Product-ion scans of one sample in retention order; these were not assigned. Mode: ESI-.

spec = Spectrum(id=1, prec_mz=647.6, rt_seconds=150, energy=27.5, mz=[629.1,630.0,628.1,603.1,545.5,615.6,443.3,604.5,602.3,610.1,625.3,638.4,630.6,589.0,502.4,601.7,366.2,463.0,558.1,421.9,445.1,423.0,579.4,427.3,574.5,507.2,510.4,442.3], int=[100,69,66,59,51,43,38,36,30,30,25,24,24,19,19,18,18,17,17,17,16,16,15,15,13,13,13,13])

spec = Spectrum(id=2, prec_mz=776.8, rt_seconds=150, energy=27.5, mz=[757.2,732.2,744.8,535.3,733.1,759.1,731.3,572.3,758.1,707.2,573.5,689.3,678.2,716.5,644.2,745.8,683.2,734.6,534.4,601.1,429.1,643.3,641.4,739.3,754.0,309.1,703.2,766.7], int=[100,99,93,57,50,48,41,37,34,34,30,27,26,26,25,24,23,22,22,22,21,21,20,19,19,19,17,17])

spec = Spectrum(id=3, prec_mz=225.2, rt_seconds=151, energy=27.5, mz=[82.9,207.1,192.0,143.1,80.9,125.0,208.1,194.1,84.0,181.1,180.1,193.1], int=[100,54,23,20,16,9,6,5,3,3,3,2])

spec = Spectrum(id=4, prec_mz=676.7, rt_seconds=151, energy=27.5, mz=[472.2,656.9,450.4,659.4,658.2,614.1,632.2,474.2,655.5,645.3,473.3,631.5,615.7,654.3,365.2,585.0,633.3,613.1,667.0,590.4,640.2,617.6,513.3,556.2,647.3,660.6,466.9,223.9], int=[100,75,63,56,41,36,29,29,29,28,25,24,22,20,18,17,16,14,14,13,13,13,13,12,11,11,11,10])

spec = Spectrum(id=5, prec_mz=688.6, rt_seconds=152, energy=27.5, mz=[671.2,670.3,645.4,669.2,614.9,574.0,485.6,484.0,643.4,667.9,644.3,567.7,657.2,501.5,437.0,452.1,672.1,586.0,331.4,628.1,486.4,559.8,607.2,363.4,576.4,658.3,279.1,492.0], int=[100,79,74,58,49,41,40,40,40,34,33,30,26,23,22,21,19,17,16,16,15,15,14,14,13,13,13,13])

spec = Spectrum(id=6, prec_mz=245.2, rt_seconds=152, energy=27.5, mz=[203.0,204.1,226.0,201.1,227.1,200.3,116.0,214.2,175.9], int=[100,11,10,7,4,3,3,3,3])

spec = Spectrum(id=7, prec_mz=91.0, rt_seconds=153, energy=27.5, mz=[90.9,71.0,59.0,89.0], int=[100,8,5,4])

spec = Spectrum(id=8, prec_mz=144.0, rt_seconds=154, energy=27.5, mz=[144.0,125.0], int=[100,1])

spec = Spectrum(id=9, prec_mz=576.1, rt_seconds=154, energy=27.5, mz=[559.1,517.3,414.0,560.3,355.1], int=[100,5,4,3,2])

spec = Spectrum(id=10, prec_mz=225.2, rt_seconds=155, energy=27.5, mz=[82.9,207.1,143.0,81.0,192.0,125.0,84.0,208.1,181.0], int=[100,56,21,15,10,8,5,4,2])

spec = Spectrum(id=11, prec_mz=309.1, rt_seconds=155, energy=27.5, mz=[265.0,266.1], int=[100,6])

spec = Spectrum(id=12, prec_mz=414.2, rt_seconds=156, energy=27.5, mz=[397.1,341.1,353.2,396.1,190.1,398.1,354.3,355.1,342.2,352.3,294.2,370.2,293.1,338.1,395.1,334.2,311.1,379.2,275.1], int=[100,45,23,21,14,12,9,7,6,6,4,4,3,3,3,2,2,2,2])

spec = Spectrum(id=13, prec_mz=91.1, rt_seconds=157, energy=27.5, mz=[90.9,71.0,59.0,89.0], int=[100,9,6,3])

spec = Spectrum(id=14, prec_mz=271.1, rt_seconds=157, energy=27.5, mz=[130.9,196.1,227.2,253.2,113.0,197.1,209.3,169.0,226.4,254.2,225.2,228.3,243.1], int=[100,34,30,15,15,9,8,5,4,4,4,3,3])

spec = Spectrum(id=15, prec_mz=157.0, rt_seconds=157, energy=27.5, mz=[157.1,113.0,139.0,111.9,98.9,101.0,128.8,126.8,95.1], int=[100,7,4,1,1,1,1,1,1])

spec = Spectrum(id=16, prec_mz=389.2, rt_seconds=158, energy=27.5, mz=[307.2,263.0,289.1,308.1,248.1,245.1,264.1,309.1,195.1,233.1,292.1,231.2,230.3,290.1,374.0], int=[100,35,15,15,7,7,5,4,4,3,3,3,2,2,2])

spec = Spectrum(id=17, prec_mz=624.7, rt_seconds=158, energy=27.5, mz=[606.1,607.4,580.6,544.3,579.2,551.6,605.1,505.3,594.3,575.0,526.1,562.8,332.6,545.6,385.2,565.6,389.2,335.1,570.1,209.0,553.3,567.3,581.4,392.0,399.1,314.9,427.1,428.1], int=[100,60,44,35,30,30,29,23,23,21,20,19,19,18,18,17,17,17,15,14,14,14,14,13,13,12,12,12])

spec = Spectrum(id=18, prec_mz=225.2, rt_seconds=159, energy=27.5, mz=[83.0,207.1,143.0,81.0,125.0,192.0,84.0,208.2], int=[100,46,20,15,10,5,5,3])

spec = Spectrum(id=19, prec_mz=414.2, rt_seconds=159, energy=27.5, mz=[397.1,341.1,353.1,396.3,355.2,189.9,354.2,398.1,338.0,342.2,293.1,294.0,334.2,370.2,311.1,395.1,379.4,329.4,295.1,191.1,371.2,378.4,148.1,192.2,206.0,275.1,320.1], int=[100,50,42,35,26,22,14,13,10,7,6,6,5,5,5,3,3,3,3,3,3,2,2,2,2,2,2])

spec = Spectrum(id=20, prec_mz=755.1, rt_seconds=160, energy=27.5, mz=[733.1,740.1,734.0,717.8,718.6,711.4,741.0,724.9,710.6,723.9,737.0,712.1,735.8,708.9], int=[100,19,17,9,7,6,5,5,5,4,3,2,2,2])

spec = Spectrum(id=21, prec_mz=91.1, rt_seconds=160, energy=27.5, mz=[91.0,71.0,59.0,89.0], int=[100,6,5,3])

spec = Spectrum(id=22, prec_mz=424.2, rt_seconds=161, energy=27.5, mz=[407.0,405.9,379.1,408.2,263.2,380.1], int=[100,26,9,9,3,2])

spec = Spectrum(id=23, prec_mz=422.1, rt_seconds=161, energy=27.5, mz=[405.0,378.1,406.0,334.1,377.1], int=[100,34,6,5,2])

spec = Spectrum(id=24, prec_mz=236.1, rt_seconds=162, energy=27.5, mz=[88.0,147.0,164.0,192.0,220.1,148.1,165.0,218.0,193.0,175.0,103.1,89.0,174.0], int=[100,86,35,32,5,5,4,4,3,3,3,2,2])

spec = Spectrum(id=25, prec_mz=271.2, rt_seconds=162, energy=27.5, mz=[131.0,196.0,227.3,197.1,113.0,209.1,253.2,192.1,243.2,254.2,228.2,226.6,132.0], int=[100,42,30,16,16,15,9,6,5,4,3,3,3])

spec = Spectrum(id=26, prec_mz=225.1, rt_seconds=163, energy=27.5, mz=[82.9,207.2,143.0,81.0,181.0,125.0,83.9,192.1,186.1,208.1,126.1], int=[100,47,25,7,7,6,5,5,4,3,3])

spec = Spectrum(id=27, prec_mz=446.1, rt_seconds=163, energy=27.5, mz=[366.1,367.2,364.2,334.2,429.1,402.1], int=[100,16,14,8,7,2])

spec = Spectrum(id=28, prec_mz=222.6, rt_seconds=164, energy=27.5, mz=[80.0,74.0,179.0,195.1,205.9,137.1,203.8,73.4,178.1,205.1,213.7,215.5,212.5,176.0,207.1,152.2,191.1,114.0,163.9,74.9,181.9,149.8,133.0,109.0,162.9,183.0,222.3,138.8], int=[100,96,36,32,31,22,22,19,18,18,15,14,13,12,12,11,10,8,8,7,7,7,6,6,6,6,5,5])

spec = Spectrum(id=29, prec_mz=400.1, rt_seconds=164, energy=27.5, mz=[383.2,192.1,207.1,190.0,382.3], int=[100,37,17,9,5])

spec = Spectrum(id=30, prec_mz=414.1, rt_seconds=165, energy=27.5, mz=[355.1,338.1,396.1,397.1,282.1], int=[100,37,6,5,3])

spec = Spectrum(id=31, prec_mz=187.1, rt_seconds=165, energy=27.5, mz=[186.9,106.9,80.9,79.9,108.0,125.1], int=[100,55,34,30,4,2])

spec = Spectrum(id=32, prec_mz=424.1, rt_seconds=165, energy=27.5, mz=[407.0,406.2,379.1,408.1], int=[100,27,7,3])

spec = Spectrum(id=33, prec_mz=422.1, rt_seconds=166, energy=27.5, mz=[405.0,378.1,406.1,334.2], int=[100,21,8,4])

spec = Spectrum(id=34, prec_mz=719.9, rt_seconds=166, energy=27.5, mz=[701.8,687.5,700.8,703.0,600.8,688.4,584.0,520.3,684.3,621.0,584.8,676.2,401.1,660.3,709.8,697.9,706.5,635.5,681.8,662.2,674.2,417.3,496.4,400.2,467.5,497.4,271.9,698.9], int=[100,46,39,23,21,20,17,17,16,15,14,12,12,10,10,9,9,9,9,8,8,8,8,8,7,7,6,6])

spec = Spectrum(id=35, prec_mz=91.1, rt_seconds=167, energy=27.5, mz=[90.9,70.9,59.1,89.0], int=[100,6,5,3])

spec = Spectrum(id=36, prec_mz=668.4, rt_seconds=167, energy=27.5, mz=[650.2,651.2,659.0,654.5,623.2,646.3,573.7,314.3,645.2,447.4,534.1,652.3,649.0,607.2,648.1,624.0,575.2,622.4,189.9,625.2,281.0,366.2,482.0,590.9,313.6,472.0,606.3,272.2], int=[100,49,49,48,32,28,26,25,25,20,20,19,18,18,18,14,13,13,13,13,13,12,12,12,12,11,11,11])

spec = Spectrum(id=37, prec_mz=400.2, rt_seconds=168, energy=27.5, mz=[192.1,383.1,207.0,190.0,384.2,356.2,381.1,382.0,355.1,357.2], int=[100,86,38,22,7,5,5,4,3,2])

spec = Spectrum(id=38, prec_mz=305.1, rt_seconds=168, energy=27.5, mz=[261.0,262.1,218.1,180.0,164.9,287.0,137.0], int=[100,17,11,11,5,3,2])

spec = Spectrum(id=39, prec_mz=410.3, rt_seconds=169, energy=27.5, mz=[281.1,392.2,263.0,128.0,393.2,282.2,219.2,264.2,365.0,366.2,390.9,220.3,367.2,410.2,197.1,348.2], int=[100,97,41,33,17,14,12,10,7,6,4,3,3,2,2,2])

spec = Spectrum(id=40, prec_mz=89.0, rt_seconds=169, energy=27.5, mz=[88.9], int=[100])

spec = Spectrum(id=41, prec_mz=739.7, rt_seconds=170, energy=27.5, mz=[730.0,708.2,721.2,722.1,699.2,709.1,717.1,710.4,646.1,730.9,637.1,700.0,711.4,718.2,666.5,665.7,674.6], int=[100,77,74,18,17,16,10,8,7,4,4,3,3,3,3,3,2])

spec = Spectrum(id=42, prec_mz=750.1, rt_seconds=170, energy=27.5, mz=[728.1,719.1,741.0,728.9,635.7,710.4,720.0,634.9,666.4,657.6,732.3,731.3,656.8,688.3,689.3,563.2,732.9,667.4,711.4,705.5,585.5], int=[100,64,29,19,12,11,11,10,9,8,7,6,5,4,3,3,3,3,2,2,2])

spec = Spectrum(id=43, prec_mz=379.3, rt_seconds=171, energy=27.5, mz=[217.1,218.1,361.1,334.0,335.1,363.1,362.2], int=[100,9,5,4,4,3,2])

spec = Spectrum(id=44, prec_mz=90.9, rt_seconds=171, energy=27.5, mz=[91.0,70.8,88.9,58.9], int=[100,8,4,4])

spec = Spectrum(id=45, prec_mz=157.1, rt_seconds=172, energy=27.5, mz=[157.1,113.0,139.0,100.8,112.1,129.0,99.0,125.9], int=[100,6,4,2,2,1,1,1])

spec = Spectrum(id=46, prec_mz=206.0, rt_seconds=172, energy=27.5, mz=[162.0], int=[100])

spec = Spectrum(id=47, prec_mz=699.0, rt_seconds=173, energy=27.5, mz=[383.3,340.9,442.9,681.1,675.5,680.1,662.0,220.9,654.4,668.1,445.0,255.2,667.0,281.1,535.5,659.3,492.0,519.1,322.9,679.5,636.9,312.2,690.9,663.3,677.2,275.0,655.3,550.0], int=[100,72,23,18,15,14,12,12,9,8,7,7,6,6,5,4,4,4,4,4,4,4,4,3,3,3,3,3])

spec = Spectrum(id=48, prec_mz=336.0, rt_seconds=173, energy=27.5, mz=[256.0,257.0,318.2], int=[100,15,2])

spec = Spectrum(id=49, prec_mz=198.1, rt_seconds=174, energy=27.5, mz=[180.9], int=[100])

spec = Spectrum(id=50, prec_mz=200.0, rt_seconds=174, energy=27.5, mz=[183.0,182.0,72.0], int=[100,31,2])

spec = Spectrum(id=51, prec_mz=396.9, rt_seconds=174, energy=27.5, mz=[198.1,181.0], int=[100,2])

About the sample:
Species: Rattus norvegicus
MS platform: Thermo Q Exactive Orbitrap
This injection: material: brain tissue; method: negative mode, reversed phase C18-PFP; chromatography: Reversed phase; ACE Excel 2 C18-PFP (100 x 2.1mm, 2um)
Study: Cocaine administration and withdrawal
